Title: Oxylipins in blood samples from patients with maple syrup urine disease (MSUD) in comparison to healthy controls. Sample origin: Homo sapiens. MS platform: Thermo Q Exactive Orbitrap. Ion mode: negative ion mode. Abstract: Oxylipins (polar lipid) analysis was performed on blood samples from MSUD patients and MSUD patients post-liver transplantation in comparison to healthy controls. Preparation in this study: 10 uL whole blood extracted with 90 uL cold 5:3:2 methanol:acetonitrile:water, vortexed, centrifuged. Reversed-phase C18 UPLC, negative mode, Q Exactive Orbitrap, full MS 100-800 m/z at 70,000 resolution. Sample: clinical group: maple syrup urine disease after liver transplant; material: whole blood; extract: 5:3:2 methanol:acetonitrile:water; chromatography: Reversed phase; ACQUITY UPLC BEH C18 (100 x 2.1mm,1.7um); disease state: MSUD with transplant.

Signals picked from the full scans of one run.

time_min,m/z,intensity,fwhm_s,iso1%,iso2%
0.55,262.930,1.4e6,4,26,55
0.55,516.897,1.3e6,3,49,46
0.55,278.915,1.1e6,4,20,-
0.55,114.987,8.1e5,5,14,16
0.55,294.893,7.2e5,4,14,19
0.55,500.920,6.7e5,3,-,-
0.55,278.908,4.9e5,4,-,-
0.55,174.955,1.4e7,5,3,1
0.55,288.937,1.2e7,4,14,15
0.55,106.040,9.0e6,12,-,-
0.55,402.917,4.7e6,3,31,26
0.55,146.960,2.4e6,5,-,-
0.55,304.914,2.0e6,3,6,-
0.55,418.895,1.7e6,3,16,16
0.55,532.875,7.0e5,3,34,37
0.56,131.983,7.8e5,5,12,-
0.56,246.961,7.0e5,4,-,-
0.57,158.978,2.2e7,1,-,-
0.57,356.924,1.0e6,4,15,15
0.57,340.947,1.0e6,5,31,25
0.57,259.079,7.5e5,2,-,-
0.57,245.063,4.9e5,2,-,-
0.57,486.881,4.5e5,3,-,-
0.58,424.909,1.2e6,1,-,-
0.58,242.944,7.6e5,1,-,-
0.58,408.934,5.9e5,1,-,-
0.58,145.097,5.4e5,2,-,-
0.58,226.966,6.6e6,1,12,13
0.58,378.915,2.5e6,1,-,-
0.58,294.954,2.4e6,1,-,-
0.58,310.928,2.3e6,1,-,-
0.58,394.889,2.1e6,1,-,-
0.58,242.940,1.4e6,2,-,-
0.58,362.941,1.2e6,1,-,-
0.58,326.902,9.6e5,1,-,-
0.58,508.871,6.4e5,1,-,-
0.58,258.918,4.4e5,1,-,-
0.59,112.984,8.6e6,2,-,-
0.59,128.958,3.9e6,3,-,-
0.59,264.935,1.3e6,1,-,-
0.59,180.972,9.7e5,1,-,-
0.59,280.909,9.3e5,1,-,-
0.59,248.961,8.6e5,1,-,-
0.59,196.946,7.6e5,1,-,-
0.59,348.896,7.4e5,1,-,-
0.59,364.870,4.9e5,1,-,-
0.59,216.937,6.6e5,2,-,-
0.60,148.949,1.9e6,4,12,44
0.60,348.001,1.0e6,3,-,-
0.60,270.880,5.8e5,2,-,-
0.60,344.813,4.6e5,4,-,-
0.61,225.061,3.8e6,5,7,-
0.61,154.897,4.5e5,6,-,-
0.61,110.898,7.2e6,2,-,-
0.61,260.851,6.4e5,5,-,-
0.61,318.810,5.7e5,5,-,-
0.61,262.848,5.1e5,5,-,-
0.61,606.075,4.3e5,3,-,-
0.62,338.989,1.4e7,3,7,3
0.62,264.952,1.4e7,4,3,2
0.62,426.023,2.6e6,4,11,-
0.62,376.945,1.7e6,3,-,-
0.62,565.048,1.2e6,3,17,-
0.62,505.989,1.2e6,4,-,-
0.62,360.971,1.2e6,4,-,-
0.62,138.920,1.1e6,6,-,-
0.62,612.148,1.0e6,4,-,-
0.62,180.066,7.7e5,12,-,-
0.62,336.781,7.5e5,5,-,-
0.62,172.985,7.4e5,5,-,-
0.62,244.877,4.5e5,5,-,-
0.62,102.955,3.3e6,6,-,-
0.62,157.011,2.2e6,5,-,-
0.62,120.926,1.5e6,5,-,-
0.62,166.974,1.4e6,4,-,-
0.62,104.952,1.4e6,6,-,-
0.62,286.934,1.3e6,3,-,-
0.62,140.917,9.4e5,6,-,-
0.62,161.045,7.6e5,7,-,-
0.62,101.023,6.0e5,9,-,-
0.62,324.890,5.2e5,3,-,-
0.63,302.908,2.1e6,4,-,-
0.64,291.084,8.2e7,4,11,2
0.64,329.040,1.3e7,4,10,6
0.64,351.022,4.8e6,4,10,7
0.64,611.145,4.3e6,4,-,-
0.64,335.048,1.4e6,4,-,-
0.64,388.977,1.1e6,4,-,-
0.64,354.994,6.2e5,4,-,-
0.64,236.845,5.2e5,6,-,-
0.64,442.926,4.5e5,4,-,-
0.64,110.898,1.1e7,2,-,-
0.64,313.066,7.4e6,4,10,-
0.64,366.996,2.3e6,4,12,13
0.64,402.972,1.9e6,5,13,50
0.64,201.038,1.5e6,5,-,-
0.64,352.997,1.1e6,4,-,-
0.64,373.003,7.7e5,4,-,-
0.64,649.101,7.0e5,4,21,-
0.64,334.784,6.7e5,5,-,-
0.64,404.952,4.7e5,4,-,-
0.64,633.128,4.7e5,4,-,-
0.64,176.009,4.6e5,6,-,-
0.64,462.910,4.4e5,4,-,-
0.65,179.055,5.3e6,6,7,-
0.65,118.929,4.6e6,5,-,-
0.65,154.061,4.0e6,6,-,-
0.65,119.034,9.3e5,9,-,-
0.65,369.022,8.7e5,5,-,-
0.65,440.928,8.4e5,4,-,-
0.65,408.980,8.0e5,5,-,-
0.65,500.885,7.3e5,4,-,-
0.65,482.913,5.7e5,5,-,-
0.65,320.807,5.7e5,5,-,-
0.65,113.023,5.4e5,6,-,-
0.65,104.034,5.0e5,8,-,-
0.65,384.996,1.7e6,5,12,46
0.65,424.954,1.6e6,4,11,43
0.65,148.979,1.2e6,6,-,-
0.65,252.819,9.6e5,5,-,-
0.65,308.781,8.3e5,5,-,-
0.65,442.955,8.0e5,5,-,-
0.65,250.822,7.9e5,6,-,-
0.65,404.999,7.5e5,9,-,-
0.65,498.887,7.5e5,5,-,-
0.65,458.929,6.5e5,5,-,-
0.65,234.848,5.0e5,6,-,-
0.65,344.723,4.9e5,5,-,-
0.65,460.929,4.4e5,5,-,-
0.66,326.752,1.5e6,5,-,-
0.66,310.778,1.1e6,6,-,-
0.66,324.755,9.8e5,5,-,-
0.66,328.749,9.4e5,5,-,-
0.66,268.793,8.2e5,5,-,-
0.66,266.796,6.7e5,5,-,-
0.66,312.775,6.0e5,5,-,-
0.66,340.729,5.9e5,5,-,-
0.66,131.035,5.1e5,4,-,-
0.66,226.949,4.8e5,9,-,-
0.66,218.994,4.6e5,6,-,-
0.66,188.020,6.1e5,6,-,-
0.66,203.994,4.9e5,6,-,-
0.66,242.923,4.9e5,9,-,-
0.66,156.924,4.7e5,10,-,-
0.67,124.006,1.0e7,5,-,-
0.67,146.982,3.9e6,6,-,-
0.67,162.956,2.2e6,6,-,-
0.67,164.953,7.7e5,6,-,-
0.67,342.726,7.7e5,5,-,-
0.67,203.020,7.2e5,6,-,-
0.67,172.898,5.9e5,9,-,-
0.67,400.685,5.0e5,5,-,-
0.67,110.898,1.7e7,2,-,-
0.67,269.088,6.2e6,5,10,-
0.67,118.050,1.4e6,8,-,-
0.67,128.891,6.2e5,9,-,-
0.67,130.888,6.2e5,10,-,-
0.67,181.038,5.2e5,6,-,-
0.67,144.966,4.4e5,6,-,-
0.68,108.901,2.5e7,5,-,-
0.68,378.723,5.6e5,5,-,-
0.68,174.088,5.1e5,6,-,-
0.68,316.723,6.2e6,4,-,-
0.68,318.720,4.6e6,4,-,-
0.68,300.749,4.1e6,4,-,-
0.68,332.697,3.5e6,4,-,-
0.68,258.764,3.3e6,4,-,-
0.68,242.790,3.0e6,4,-,-
0.68,302.746,3.0e6,4,-,-
0.68,112.895,2.9e6,4,-,-
0.68,334.694,2.8e6,4,-,-
0.68,256.767,2.4e6,4,-,-
0.68,184.831,2.2e6,4,-,-
0.68,240.793,2.2e6,4,-,-
0.68,182.834,2.1e6,4,-,-
0.68,260.762,2.0e6,4,-,-
0.68,330.700,1.9e6,4,-,-
0.68,244.787,1.8e6,4,-,-
0.68,466.585,1.5e6,3,-,-
0.68,374.682,1.4e6,3,-,-
0.68,154.927,1.3e6,10,-,-
0.68,304.744,1.2e6,4,-,-
0.68,310.115,1.2e6,4,-,-
0.68,336.692,1.1e6,4,-,-
0.68,286.772,1.0e6,3,-,-
0.68,394.650,9.8e5,3,-,-
0.68,408.627,9.7e5,3,-,-
0.68,388.659,9.6e5,3,-,-
0.68,540.518,9.6e5,3,-,-
0.68,672.410,9.0e5,2,-,-
0.68,406.630,8.8e5,3,-,-
0.68,674.407,8.4e5,3,-,-
0.68,600.474,8.4e5,3,-,-
0.68,282.778,8.0e5,4,-,-
0.68,542.515,7.9e5,3,-,-
0.68,186.828,7.7e5,4,-,-
0.68,614.451,6.6e5,3,-,-
0.68,616.448,6.5e5,2,-,-
0.68,170.854,6.3e5,4,-,-
0.68,584.500,6.2e5,3,-,-
